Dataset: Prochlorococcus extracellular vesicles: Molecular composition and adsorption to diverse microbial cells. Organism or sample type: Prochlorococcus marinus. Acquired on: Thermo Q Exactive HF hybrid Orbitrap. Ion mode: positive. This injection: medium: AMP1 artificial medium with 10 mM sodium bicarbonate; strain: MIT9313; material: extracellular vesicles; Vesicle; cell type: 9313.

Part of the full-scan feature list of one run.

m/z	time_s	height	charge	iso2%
822.503	102	5.8e4	-	-
840.515	102	4.8e4	-	-
383.218	102	4.3e4	-	-
186.185	102	3.9e4	-	-
193.170	102	3.8e4	-	-
236.128	102	3.7e4	-	-
839.492	102	3.7e4	-	-
306.181	102	3.6e4	-	-
245.150	102	3.6e4	-	-
785.450	103	9.4e4	1	-
803.459	103	5.9e4	-	-
266.007	104	5.0e4	-	-
216.067	104	3.9e4	-	-
198.124	104	3.6e4	-	-
351.952	105	5.5e4	-	-
202.975	105	4.9e4	-	-
474.234	106	1.1e5	-	-
388.197	106	6.9e4	-	-
156.102	106	3.7e4	-	-
466.176	107	2.2e5	-	-
156.042	108	2.8e5	-	-
402.212	108	4.7e4	-	-
313.044	108	3.6e4	-	-
162.900	108	3.6e4	-	-
293.191	109	1.0e5	-	-
138.092	109	4.3e4	-	-
304.285	109	3.9e4	-	-
347.181	110	6.0e4	-	-
336.157	111	9.8e4	-	-
684.204	111	8.5e4	1	-
702.214	111	7.0e4	-	-
610.185	111	6.2e4	-	-
374.217	111	5.0e4	-	-
552.433	112	9.8e4	-	-
554.176	112	9.2e4	-	-
628.195	112	7.4e4	-	-
447.347	112	5.9e4	-	-
758.222	112	5.7e4	-	-
124.041	112	3.8e4	-	-
531.391	113	2.2e5	1	-
452.337	113	1.4e5	-	-
284.214	113	9.5e4	-	-
436.342	113	7.4e4	-	-
344.207	113	5.9e4	-	-
553.439	113	5.7e4	-	-
201.160	113	4.6e4	-	-
279.158	113	4.1e4	-	-
568.428	114	3.5e5	1	-
429.240	114	1.9e5	1	-
149.023	114	1.6e5	-	-
536.438	114	1.4e5	1	-
585.430	114	8.7e4	-	-
482.171	114	5.7e4	-	-
123.075	114	4.7e4	-	-
220.925	114	4.2e4	-	-
210.112	114	4.1e4	-	-
611.185	114	3.9e4	-	-
723.502	115	3.4e5	1	-
725.516	115	1.2e5	1	-
521.457	115	6.4e4	-	-
195.149	115	4.0e4	-	-
716.531	116	4.8e5	1	-
721.486	116	1.9e5	1	-
285.242	116	1.8e5	-	-
255.159	116	1.3e5	-	-
737.483	116	1.1e5	-	-
732.526	116	9.6e4	1	-
311.258	116	6.2e4	-	-
272.186	116	5.9e4	-	-
183.113	116	3.6e4	-	-
376.259	117	5.1e5	1	-
304.175	117	4.4e5	1	-
348.202	117	1.6e5	-	-
287.149	117	5.8e4	-	-
421.317	117	4.5e4	-	-
182.190	117	3.6e4	-	-
309.131	118	2.3e5	-	-
434.313	118	7.2e4	-	-
209.052	118	3.5e4	-	-
140.068	119	1.9e5	-	-
414.215	119	1.6e5	-	-
398.242	119	1.4e5	-	-
316.321	119	1.3e5	-	-
344.243	119	1.3e5	-	-
339.345	119	5.0e4	-	-
249.185	119	3.9e4	-	-
94.546	119	3.7e4	-	-
202.975	120	4.8e4	-	-
387.180	121	1.7e5	-	-
404.207	121	1.6e5	-	-
527.287	121	9.5e4	-	-
432.238	121	7.7e4	-	-
330.228	121	6.5e4	-	-
448.233	121	6.4e4	-	-
425.136	121	5.9e4	-	-
485.359	122	3.0e5	1	-
265.196	122	1.6e5	2	-
289.293	122	7.7e4	-	-
300.181	122	5.8e4	-	-
144.113	122	4.4e4	-	-
119.069	122	3.8e4	-	-
332.171	123	1.9e5	-	-
364.197	123	5.4e4	-	-
388.254	123	5.2e4	-	-
365.136	123	5.2e4	-	-
163.076	123	5.0e4	-	-
261.110	124	1.9e5	-	-
320.171	124	5.2e4	-	-
247.166	124	3.8e4	-	-
192.138	125	1.4e5	-	-
292.202	125	1.0e5	-	-
324.202	125	8.2e4	-	-
123.941	125	4.6e4	-	-
257.136	125	4.0e4	-	-
124.041	125	3.8e4	-	-
360.202	125	4.8e5	1	-
280.176	125	3.9e5	-	-
285.131	125	2.7e5	-	-
263.149	125	2.6e5	-	-
239.089	125	1.2e5	-	-
169.123	125	6.0e4	-	-
253.105	125	6.0e4	-	-
344.170	125	5.7e4	-	-
301.105	125	5.4e4	-	-
190.957	125	5.0e4	-	-
269.898	125	3.8e4	-	-
236.149	126	2.2e5	-	-
219.123	126	1.7e5	-	-
199.181	126	9.6e4	-	-
207.159	126	8.1e4	-	-
882.615	126	6.6e4	-	-
187.127	126	6.4e4	-	-
139.988	126	4.8e4	-	-
216.979	126	4.5e4	-	-
156.991	126	4.1e4	-	-
222.950	126	3.8e4	-	-
241.105	127	4.3e5	-	-
214.984	127	1.2e5	-	-
441.152	127	6.6e4	-	-
213.931	127	6.2e4	-	-
346.223	127	5.1e4	-	-
215.077	127	5.0e4	-	-
266.007	127	4.0e4	-	-
208.934	127	3.6e4	-	-
225.197	128	1.4e5	-	-
147.959	128	9.8e4	-	-
166.975	128	8.6e4	-	-
252.025	128	6.7e4	-	-
414.233	128	6.3e4	-	-
97.065	128	3.9e4	-	-
164.107	128	3.8e4	-	-
266.866	128	3.6e4	-	-
168.946	129	4.6e5	-	-
288.290	129	4.5e5	-	-
274.910	129	2.7e5	-	-
163.133	129	2.5e5	-	-
185.115	129	2.0e5	-	-
251.185	129	1.9e5	-	-
233.078	129	1.5e5	-	-
419.170	129	8.6e4	-	-
419.188	129	6.2e4	-	-
362.023	129	5.6e4	-	-
283.117	129	5.3e4	-	-
401.159	129	4.5e4	-	-
230.916	129	4.4e4	-	-
226.936	129	4.1e4	-	-
109.102	129	3.8e4	-	-
186.952	129	3.6e4	-	-
425.860	129	3.6e4	-	-
234.918	130	4.7e5	-	-
313.996	130	4.6e5	-	-
365.301	130	3.1e5	1	-
273.167	130	2.1e5	-	-
329.121	130	1.8e5	-	-
345.152	130	1.4e5	-	-
250.892	130	1.4e5	-	-
256.059	130	1.3e5	-	-
318.191	130	1.2e5	-	-
253.924	130	1.0e5	-	-
403.194	130	9.6e4	-	-
324.166	130	9.5e4	-	-
340.882	130	8.2e4	-	-
361.126	130	7.5e4	-	-
296.918	130	6.9e4	-	-
284.171	130	6.2e4	-	-
208.939	130	6.0e4	-	-
318.900	130	5.9e4	-	-
200.968	130	4.8e4	-	-
380.875	130	4.7e4	-	-
120.973	130	4.4e4	-	-
161.999	130	4.3e4	-	-
359.888	130	4.2e4	-	-
274.936	130	4.1e4	-	-
352.199	130	3.7e4	-	-
361.183	130	3.6e4	-	-
319.895	131	1.1e5	-	-
169.980	131	8.7e4	-	-
271.115	131	5.1e4	-	-
140.959	131	4.5e4	-	-
197.117	131	4.5e4	-	-
345.131	131	4.3e4	-	-
220.133	131	4.1e4	-	-
356.856	131	4.1e4	-	-
368.228	131	3.8e4	-	-
329.157	132	1.3e5	-	-
186.912	132	6.1e4	-	-
267.157	132	4.2e4	-	-
222.149	132	4.1e4	-	-
130.958	132	4.0e4	-	-
124.041	132	4.0e4	-	-
207.124	132	3.7e4	-	-
335.869	132	3.6e4	-	-
287.147	132	3.6e4	-	-
240.144	133	8.7e4	-	-
384.223	133	4.7e4	-	-
198.185	134	1.6e5	-	-
99.092	135	2.2e5	-	-
216.196	135	1.6e5	-	-
208.002	135	4.3e4	-	-
563.266	136	2.7e5	1	-
201.073	136	9.0e4	-	-
385.342	136	7.2e4	-	-
304.285	136	6.0e4	-	-
516.302	136	5.3e4	-	-
292.876	136	4.8e4	-	-
102.034	136	3.9e4	-	-
244.191	137	2.1e5	-	-
266.173	137	1.6e5	-	-
472.276	137	1.4e5	-	-
209.138	137	6.0e4	-	-
226.180	138	3.6e5	1	-
259.115	138	3.9e4	-	-
215.125	139	1.7e5	-	-
402.233	139	9.0e4	-	-
193.144	139	5.3e4	-	-
417.155	140	1.5e5	-	-
439.137	140	6.8e4	-	-
478.208	140	6.7e4	-	-
434.181	141	1.9e5	1	-
428.249	141	1.9e5	-	-
358.207	141	1.7e5	-	-
476.307	141	1.6e5	1	-
441.332	141	1.3e5	1	-
143.120	141	1.2e5	-	-
309.254	141	9.0e4	-	-
205.079	141	5.3e4	-	-
123.117	141	3.7e4	-	-
265.189	142	2.5e5	-	-
191.031	142	1.3e5	-	-
218.175	142	9.4e4	-	-
226.904	142	6.2e4	-	-
182.173	142	4.4e4	-	-
124.041	142	3.8e4	-	-
172.206	142	3.8e4	-	-
286.165	143	4.2e5	1	-
172.133	143	1.6e5	-	-
437.236	143	1.0e5	-	-
453.210	143	7.3e4	-	-
84.081	143	4.2e4	-	-
314.181	144	2.2e5	-	-
371.228	144	1.3e5	-	-
319.137	144	7.1e4	-	-
230.248	144	4.0e4	-	-
154.123	144	3.6e4	-	-
295.238	145	9.5e4	-	-
272.185	145	7.1e4	-	-
266.223	146	4.1e5	1	-
393.210	146	2.6e5	-	-
409.183	146	2.1e5	-	-
384.223	146	1.7e5	-	-
300.181	146	8.9e4	-	-
195.149	146	4.6e4	-	-
253.059	146	3.8e4	-	-
365.157	147	5.3e5	1	-
212.164	147	1.3e5	-	-
251.173	147	1.2e5	-	-
163.123	147	1.0e5	-	-
421.173	147	6.2e4	-	-
293.222	147	5.5e4	-	-
272.149	147	3.9e4	-	-
107.061	147	3.9e4	-	-
230.175	147	3.8e4	-	-
371.363	147	3.6e4	-	-
229.191	148	2.6e5	1	-
270.155	148	1.7e5	-	-
245.186	148	1.6e5	-	-
235.118	148	1.4e5	-	-
275.110	148	1.3e5	-	-
181.122	148	1.2e5	-	-
288.180	148	9.6e4	-	-
253.128	148	6.6e4	-	-
532.203	148	4.5e4	-	-
492.324	148	4.1e4	-	-
684.203	148	3.6e4	-	-
281.222	149	2.0e5	-	-
156.138	149	1.4e5	-	-
106.066	149	3.9e4	-	-
134.064	149	1.2e5	-	-
220.925	150	3.9e4	-	-
230.140	151	3.4e5	-	-
340.197	151	1.1e5	-	-
252.207	151	9.7e4	-	-
116.071	151	9.0e4	-	-
140.107	151	7.5e4	-	-
253.139	151	7.4e4	-	-
345.152	151	6.2e4	-	-
460.218	151	5.0e4	-	-
186.113	151	4.7e4	-	-
165.102	151	4.0e4	-	-
124.041	151	4.0e4	-	-
137.107	151	3.6e4	-	-
215.175	152	8.9e4	-	-
237.158	152	5.7e4	-	-
351.952	152	5.1e4	-	-
326.900	152	4.7e4	-	-
718.545	152	3.7e4	-	-
231.084	153	2.6e5	-	-
191.092	153	1.9e5	-	-
226.128	153	8.0e4	-	-
238.191	153	6.2e4	-	-
534.312	153	5.7e4	-	-
246.206	154	2.6e5	-	-
267.207	154	1.3e5	-	-
181.097	154	4.5e4	-	-
162.900	154	3.9e4	-	-
206.104	154	3.9e4	-	-
199.108	154	3.6e4	-	-
484.186	155	8.4e4	-	-
124.041	155	4.5e4	-	-
332.186	155	3.9e4	-	-
242.079	156	2.7e5	-	-
272.295	156	2.5e5	1	-
244.035	156	2.3e5	-	-
203.008	156	1.8e5	-	-
226.084	156	1.7e5	-	-
239.079	156	1.6e5	-	-
218.982	156	1.2e5	-	-
238.119	156	5.5e4	-	-
259.115	156	5.0e4	-	-
96.922	156	4.1e4	-	-
133.086	157	5.0e5	-	-
177.112	157	3.5e5	-	-
301.126	157	2.9e5	-	-
89.060	157	1.9e5	-	-
86.061	157	1.9e5	-	-
296.170	157	1.6e5	-	-
467.160	157	1.5e5	-	-
174.113	157	1.5e5	-	-
490.286	157	9.8e4	-	-
201.160	157	8.3e4	-	-
189.113	157	8.2e4	-	-
167.118	157	7.1e4	-	-
216.160	157	7.0e4	-	-
240.171	157	5.5e4	-	-
120.091	157	3.6e4	-	-
402.212	158	5.0e5	-	-
188.128	158	4.7e5	-	-
446.260	158	4.2e5	-	-
208.154	158	2.9e5	-	-
211.144	158	2.9e5	-	-
402.233	158	2.3e5	-	-
261.121	158	2.3e5	-	-
102.092	158	2.2e5	-	-
307.115	158	2.0e5	-	-
371.364	158	1.7e5	-	-
279.207	158	1.4e5	-	-
273.207	158	1.2e5	-	-
204.123	158	1.0e5	-	-
264.146	158	1.0e5	-	-
128.107	158	9.4e4	-	-
175.108	158	9.0e4	-	-
184.133	158	8.4e4	-	-
146.117	158	8.3e4	-	-
158.118	158	8.2e4	-	-
156.102	158	6.9e4	-	-
172.097	158	6.2e4	-	-
138.092	158	6.0e4	-	-
165.139	158	6.0e4	-	-
105.045	158	5.7e4	-	-
406.203	158	5.4e4	-	-
183.113	158	5.2e4	-	-
152.107	158	4.9e4	-	-
137.107	158	4.9e4	-	-
224.176	158	4.9e4	-	-
168.102	158	4.8e4	-	-
555.318	158	4.7e4	-	-
172.109	158	4.6e4	-	-
180.113	158	4.6e4	-	-
232.155	158	4.5e4	-	-
264.159	158	4.0e4	-	-
181.134	158	3.9e4	-	-
245.150	158	3.7e4	-	-
167.080	158	3.6e4	-	-
210.160	159	3.0e5	-	-
358.207	159	2.9e5	-	-
314.181	159	2.9e5	-	-
187.144	159	2.5e5	-	-
209.126	159	1.6e5	-	-
318.191	159	1.2e5	-	-
152.071	159	1.1e5	-	-
